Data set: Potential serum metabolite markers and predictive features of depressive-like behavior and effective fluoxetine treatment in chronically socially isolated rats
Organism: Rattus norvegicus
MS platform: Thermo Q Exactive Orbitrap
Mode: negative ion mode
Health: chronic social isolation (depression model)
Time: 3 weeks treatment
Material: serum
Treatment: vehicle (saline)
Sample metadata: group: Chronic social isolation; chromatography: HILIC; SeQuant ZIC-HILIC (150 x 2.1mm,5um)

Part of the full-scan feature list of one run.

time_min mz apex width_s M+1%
6.10 253.0597 2.5e4 20 -
6.10 435.1730 2.5e4 13 -
6.10 89.0423 2.5e4 23 -
6.10 124.0416 2.2e4 16 -
6.10 140.1092 2.1e4 26 -
6.10 69.0094 2.0e4 112 -
6.10 218.0808 1.9e4 13 -
6.10 360.1278 1.9e4 46 -
6.10 391.1248 1.8e4 23 -
6.10 389.1612 1.7e4 26 -
6.10 412.1821 1.6e4 36 -
6.10 134.0987 1.6e4 30 -
6.10 532.2124 1.6e4 13 -
6.10 194.1193 1.5e4 26 -
6.10 197.0130 1.4e4 20 -
6.10 126.0322 1.1e4 33 -
6.10 420.1487 9.3e3 26 -
6.10 173.9635 8.2e3 43 -
6.15 133.0155 5.4e5 30 -
6.15 447.1342 4.9e5 13 20
6.15 585.2876 2.5e5 20 28
6.15 328.1168 1.8e5 26 11
6.15 468.1720 1.6e5 26 23
6.15 299.1571 1.1e5 26 -
6.15 375.1120 1.1e5 13 -
6.15 398.1667 6.9e4 23 21
6.15 740.2825 6.0e4 13 38
6.15 390.1578 5.7e4 23 23
6.15 236.0038 3.9e4 13 -
6.15 594.2041 3.8e4 20 -
6.15 510.2520 3.7e4 13 35
6.15 136.0415 3.6e4 16 -
6.15 592.3047 2.5e4 23 -
6.15 607.2695 2.5e4 16 -
6.15 406.1525 2.4e4 33 -
6.15 393.0367 2.4e4 16 -
6.15 110.0988 2.2e4 16 -
6.15 382.1715 1.9e4 20 -
6.15 179.1158 1.8e4 33 -
6.15 359.1347 1.6e4 85 -
6.15 416.1231 1.6e4 36 -
6.15 364.0524 1.6e4 26 -
6.15 116.0730 1.2e4 20 -
6.15 346.1677 1.2e4 26 -
6.15 433.0681 1.1e4 26 -
6.15 73.0365 9.8e3 13 -
6.21 355.1358 5.3e5 26 14
6.21 246.9919 2.4e5 13 -
6.21 286.0026 2.2e5 13 -
6.21 288.1089 6.8e4 20 -
6.21 723.4970 3.9e4 20 48
6.21 309.0438 3.7e4 13 -
6.21 377.1179 3.6e4 33 -
6.21 362.1529 2.7e4 36 -
6.21 236.0602 2.6e4 29 -
6.21 454.0446 2.6e4 20 -
6.21 269.9473 2.5e4 102 -
6.21 305.0335 2.4e4 16 -
6.21 456.0412 2.3e4 26 -
6.21 350.0990 1.8e4 49 -
6.21 392.0654 1.6e4 39 -
6.21 367.0517 1.3e4 42 -
6.21 185.1190 9.6e3 59 -
6.26 250.0641 1.7e5 13 -
6.26 379.1611 3.4e4 16 -
6.26 695.4665 2.7e4 29 -
6.26 195.0341 1.5e4 59 -
6.26 98.0257 1.4e4 23 -
6.26 270.0467 1.1e4 16 -
6.26 68.0142 9.8e3 56 -
6.32 92.0351 3.1e5 29 -
6.32 221.0671 1.3e5 39 -
6.32 153.0204 1.1e5 16 -
6.32 109.0307 9.8e4 16 -
6.32 252.0612 6.5e4 13 -
6.32 242.0521 5.6e4 49 -
6.32 371.0955 4.3e4 13 -
6.32 525.1456 3.7e4 13 -
6.32 173.0828 3.6e4 16 -
6.32 279.1083 3.3e4 32 -
6.32 135.0310 3.3e4 115 -
6.32 364.0166 2.0e4 30 -
6.32 276.1089 1.9e4 13 -
6.32 284.0621 1.5e4 19 -
6.32 699.4972 1.4e4 26 -
6.32 183.8988 1.4e4 16 -
6.32 697.4802 1.4e4 19 -
6.32 82.9464 1.3e4 52 -
6.37 103.0411 4.6e5 36 -
6.37 346.1079 9.4e4 13 -
6.37 738.5086 6.0e4 16 33
6.37 671.4665 5.2e4 32 38
6.37 286.6222 3.0e4 19 -
6.37 740.5217 2.1e4 16 -
6.37 248.9218 1.9e4 69 -
6.37 160.0262 1.9e4 19 -
6.37 229.0833 1.6e4 19 -
6.37 231.0318 1.4e4 16 -
6.37 89.0408 1.3e4 82 -
6.37 80.9752 9.8e3 29 -
6.37 419.1920 9.7e3 39 -
6.42 112.9870 4.0e5 23 -
6.42 89.0023 9.5e4 26 -
6.42 482.1340 7.6e4 13 -
6.42 218.0674 2.9e4 46 -
6.42 108.0229 2.7e4 13 -
6.42 293.6298 2.4e4 16 -
6.42 228.0340 1.9e4 13 -
6.48 313.0929 4.0e5 13 -
6.48 212.0418 1.7e5 13 -
6.48 101.0254 7.5e4 39 -
6.48 247.0632 6.8e4 13 -
6.48 517.2838 3.9e4 13 -
6.48 329.9685 2.5e4 46 -
6.48 714.5081 2.3e4 16 -
6.48 173.0466 1.9e4 72 -
6.48 232.9319 1.9e4 76 -
6.48 139.0161 1.1e4 96 -
6.53 236.0487 3.5e5 13 15
6.53 185.0230 1.1e5 13 -
6.53 74.0249 7.7e4 13 -
6.53 255.9923 4.6e4 13 -
6.53 89.0076 2.0e4 42 -
6.53 742.5392 1.4e4 36 -
6.59 132.8691 3.9e5 42 -
6.59 480.1145 2.5e5 16 21
6.59 246.0079 2.4e5 13 -
6.59 453.0957 2.3e5 13 -
6.59 126.9371 2.3e5 13 -
6.59 228.0104 1.9e5 13 20
6.59 279.6141 1.7e5 19 34
6.59 266.0672 1.1e5 10 13
6.59 191.0206 1.1e5 69 -
6.59 710.2668 9.7e4 10 -
6.59 173.9983 8.4e4 19 -
6.59 455.0922 7.3e4 13 -
6.59 593.1514 7.2e4 13 -
6.59 278.6063 4.9e4 16 -
6.59 247.0283 4.9e4 16 -
6.59 349.0025 4.5e4 16 -
6.59 337.0388 3.8e4 10 -
6.59 175.0177 3.7e4 62 -
6.59 136.9925 2.8e4 16 -
6.59 69.0346 2.5e4 26 -
6.59 219.0515 2.2e4 29 -
6.59 137.9062 2.0e4 26 -
6.59 146.9842 1.9e4 29 -
6.59 325.0959 1.4e4 23 -
6.59 297.0639 1.2e4 29 -
6.64 218.9973 3.9e5 10 -
6.64 163.0622 3.9e5 13 -
6.64 129.0570 2.6e5 85 -
6.64 164.0589 2.3e5 10 -
6.64 116.9299 2.3e5 19 -
6.64 269.0878 2.2e5 13 10
6.64 215.0334 2.1e5 19 -
6.64 113.0258 2.0e5 118 7
6.64 157.0153 1.8e5 23 8
6.64 251.0773 1.8e5 13 -
6.64 379.0130 1.7e5 23 15
6.64 207.0515 1.7e5 36 10
6.64 376.6431 1.6e5 10 40
6.64 512.2683 1.5e5 16 -
6.64 261.0786 1.2e5 16 -
6.64 203.0680 1.2e5 16 -
6.64 433.1137 1.2e5 13 -
6.64 425.1471 9.4e4 13 -
6.64 263.0231 8.6e4 19 -
6.64 115.0050 7.1e4 32 -
6.64 300.0394 6.4e4 16 -
6.64 265.1479 6.4e4 16 -
6.64 280.6223 6.3e4 16 -
6.64 89.0159 6.2e4 76 -
6.64 160.8979 5.7e4 32 -
6.64 89.0467 5.3e4 36 -
6.64 277.0735 5.0e4 19 -
6.64 110.9771 5.0e4 16 -
6.64 754.2937 4.9e4 13 -
6.64 177.0413 4.8e4 102 -
6.64 205.0359 4.6e4 19 -
6.64 391.0885 4.6e4 16 -
6.64 130.0885 4.4e4 23 -
6.64 326.9623 4.2e4 13 -
6.64 428.9590 4.1e4 19 -
6.64 264.0547 4.1e4 13 -
6.64 63.9925 4.0e4 23 -
6.64 324.9653 3.8e4 13 -
6.64 347.0789 3.6e4 13 -
6.64 283.1032 3.6e4 16 -
6.64 202.0728 3.5e4 16 -
6.64 170.8342 3.3e4 23 -
6.64 191.0569 3.1e4 19 -
6.64 117.9300 3.1e4 16 -
6.64 201.0233 3.0e4 23 -
6.64 310.0966 2.9e4 19 -
6.64 221.0128 2.7e4 19 -
6.64 309.1740 2.4e4 16 -
6.64 321.1190 2.4e4 32 -
6.64 102.9579 2.4e4 26 -
6.64 197.0075 2.4e4 16 -
6.64 129.9770 2.3e4 26 -
6.64 144.9605 2.2e4 23 -
6.64 297.1531 2.0e4 19 -
6.64 138.9719 1.9e4 29 -
6.64 186.9152 1.9e4 26 -
6.64 112.0180 1.9e4 26 -
6.64 203.0570 1.9e4 36 -
6.64 62.9852 1.8e4 46 -
6.64 240.9792 1.7e4 40 -
6.64 115.0162 1.7e4 75 -
6.64 133.9930 1.7e4 42 -
6.64 151.0159 1.6e4 32 -
6.64 243.0278 1.5e4 16 -
6.64 217.9769 1.5e4 132 -
6.64 174.0026 1.4e4 52 -
6.64 193.0360 1.3e4 42 -
6.70 222.0810 3.7e5 13 -
6.70 112.9870 3.4e5 36 -
6.70 164.0397 1.9e5 13 -
6.70 160.8430 1.5e5 19 -
6.70 162.8401 1.3e5 16 -
6.70 168.0345 8.6e4 13 -
6.70 790.5394 8.5e4 10 63
6.70 792.5545 8.1e4 16 57
6.70 217.0300 5.9e4 19 -
6.70 119.9483 5.3e4 13 -
6.70 164.8370 4.8e4 16 -
6.70 291.1085 3.8e4 16 -
6.70 361.1506 3.7e4 19 -
6.70 243.0182 3.3e4 13 -
6.70 788.5248 3.2e4 10 -
6.70 96.9610 2.7e4 36 -
6.70 157.0264 2.4e4 39 -
6.70 204.0883 2.3e4 26 -
6.70 192.0344 2.3e4 10 -
6.70 259.9628 2.2e4 82 -
6.70 92.9287 2.1e4 13 -
6.70 345.0398 2.1e4 13 -
6.70 818.5712 1.7e4 16 -
6.75 216.0993 5.1e5 13 -
6.75 197.8086 3.4e5 10 -
6.75 199.8057 1.6e5 19 -
6.75 155.8752 1.5e5 39 -
6.75 808.5499 1.3e5 13 53
6.75 178.8813 1.3e5 16 -
6.75 168.9822 1.1e5 19 -
6.75 71.0139 1.1e5 46 -
6.75 184.9591 9.6e4 13 -
6.75 173.0939 8.0e4 13 -
6.75 157.8730 7.3e4 39 -
6.75 187.8618 6.9e4 13 -
6.75 163.9093 6.6e4 39 -
6.75 180.8797 6.0e4 16 -
6.75 806.5351 5.5e4 13 -
6.75 157.0126 5.3e4 59 -
6.75 780.5197 4.7e4 10 41
6.75 189.8589 4.6e4 10 -
6.75 197.0131 4.5e4 19 -
6.75 247.0828 4.4e4 19 -
6.75 165.9069 4.0e4 19 -
6.75 88.0046 2.6e4 118 -
6.75 141.8691 2.6e4 29 -
6.75 143.8662 2.4e4 26 -
6.75 164.8919 2.0e4 29 -
6.75 159.8704 1.9e4 52 -
6.75 118.0173 1.8e4 159 -
6.75 214.8806 1.8e4 32 -
6.75 191.9946 1.6e4 16 -
6.75 145.0154 1.4e4 26 -
6.75 303.2331 1.0e4 50 -
6.80 187.0426 2.1e5 13 -
6.80 203.0375 1.4e5 17 -
6.80 186.0463 5.5e4 13 -
6.80 202.0411 3.6e4 17 -
6.86 748.5292 5.3e5 13 48
6.86 774.5440 2.0e5 13 -
6.86 778.5758 1.8e5 13 46
6.86 746.5134 1.4e5 10 -
6.86 776.5599 1.2e5 13 48
6.86 341.1200 6.6e4 17 -
6.86 806.6057 3.9e4 13 -
6.86 326.0879 3.9e4 13 -
6.86 314.1011 1.3e4 20 -
6.92 750.5447 4.3e5 13 48
6.92 278.1243 3.1e5 20 13
6.92 722.5135 2.8e5 13 -
6.92 158.0832 7.0e4 24 -
6.92 142.9833 3.0e4 13 -
6.97 766.5402 4.1e5 10 40
6.97 883.5349 2.1e5 14 53
6.97 214.9745 1.8e5 17 -
6.97 871.5350 1.1e5 14 46
6.97 657.2549 9.5e4 14 67
6.97 764.5237 9.1e4 34 46
6.97 445.0774 9.0e4 14 -
6.97 373.0344 5.1e4 14 -
6.97 349.0023 3.5e4 10 -
6.97 254.0726 2.3e4 20 -
6.97 284.1384 1.9e4 14 -
6.97 159.8879 9.8e3 14 -
7.03 173.9983 3.6e5 14 14
7.03 738.5084 3.0e5 14 46
7.03 428.9589 1.2e5 17 -
7.03 268.0378 8.4e4 14 -
7.03 780.5896 4.9e4 14 48
7.03 726.5438 3.1e4 13 -
7.08 861.5504 3.8e5 20 48
7.08 740.5226 1.1e5 13 37
7.08 268.9971 6.7e4 13 -
7.08 507.2721 5.0e4 13 -
7.08 509.2883 3.9e4 13 -
7.08 725.5325 3.0e4 13 -
7.08 369.0826 1.9e4 10 -
7.08 808.6211 1.8e4 24 -
7.08 165.0202 1.8e4 76 -
7.14 714.5083 3.7e5 13 45
7.14 742.5397 3.6e5 13 46
7.14 338.0881 3.5e5 20 16
7.14 199.9973 9.8e4 13 -
7.14 873.5128 8.1e4 13 45
7.14 807.5036 6.3e4 13 -
7.14 483.2725 6.3e4 13 -
7.14 728.5599 4.8e4 17 -
7.14 700.5283 3.1e4 13 44
7.14 728.5241 1.8e4 13 -
7.14 118.0523 1.2e4 30 -
7.20 263.0229 2.2e5 13 -
7.20 275.0231 2.1e5 10 -
7.20 75.0090 2.0e5 79 4
7.20 277.1556 1.6e5 10 -
7.20 246.1095 1.4e5 17 -
7.20 162.0418 8.3e4 13 -
7.20 762.5083 6.5e4 20 61
7.20 311.0773 6.3e4 13 -
7.20 293.1756 6.3e4 50 21
7.20 549.1612 5.9e4 13 -
7.20 89.0355 4.5e4 23 -
7.20 295.0128 3.9e4 17 -
7.20 809.5174 3.4e4 17 -
7.20 782.5340 2.8e4 33 51
7.20 754.5038 2.3e4 13 -
7.20 165.9069 2.2e4 23 -
7.20 283.0782 2.1e4 27 -
7.20 309.1050 2.0e4 17 -
7.20 778.5041 1.9e4 13 -
7.20 132.0678 1.7e4 23 -
7.20 82.0303 1.6e4 30 -
7.20 188.0461 1.6e4 20 -
7.20 171.9479 1.6e4 34 -
7.20 264.0547 1.6e4 13 -
7.20 203.0681 8.0e3 13 -
7.20 329.9686 6.4e3 17 -
7.25 133.0155 5.4e5 37 -
7.25 92.0351 4.2e5 59 -
7.25 258.0079 1.6e5 10 -
7.25 233.0128 8.0e4 13 -
7.25 169.0185 7.2e4 13 -
7.25 195.0516 6.6e4 27 -
7.25 185.0229 2.8e4 13 -
7.25 362.0882 2.6e4 17 -
7.25 190.0551 2.6e4 13 -
7.25 175.0731 2.5e4 30 -
7.25 299.0773 2.5e4 13 -
7.25 138.8614 2.2e4 56 -
7.25 247.0631 2.2e4 23 -
7.25 386.1205 2.0e4 13 -
7.25 798.5289 1.8e4 17 -
7.25 209.0131 1.6e4 27 -
7.25 239.0774 1.5e4 13 -
7.25 137.9062 1.4e4 20 -
7.25 189.0412 1.4e4 26 -
7.25 155.9529 1.0e4 23 -
7.25 171.0671 8.6e3 30 -
7.25 209.0951 8.2e3 13 -
7.25 145.9429 6.7e3 13 -
7.31 94.9816 3.1e5 13 -
7.31 310.0965 2.2e5 23 12
7.31 249.0074 1.6e5 13 -
7.31 248.0801 1.4e5 13 29
7.31 497.1672 7.0e4 20 31
7.31 690.5078 5.3e4 13 -
7.31 328.0886 4.0e4 16 -
7.31 316.1101 2.7e4 20 -
7.31 173.4944 2.3e4 13 -
7.31 255.0879 2.2e4 27 -
7.31 103.0047 1.7e4 20 -
7.31 146.9669 1.0e4 20 -
7.36 265.0928 2.9e5 17 12
7.36 126.9372 2.8e5 47 -
7.36 220.9841 2.3e5 17 -
7.36 377.0699 2.2e5 13 -
7.36 228.0103 2.0e5 13 -
7.36 768.5548 1.3e5 10 42
7.36 243.1713 1.2e5 13 -
7.36 457.0269 6.0e4 13 -
7.36 187.8617 5.2e4 20 -
7.36 189.8589 4.0e4 20 -
7.36 794.5698 2.8e4 30 41
7.36 373.0921 2.7e4 17 -
7.36 201.8028 2.5e4 17 -
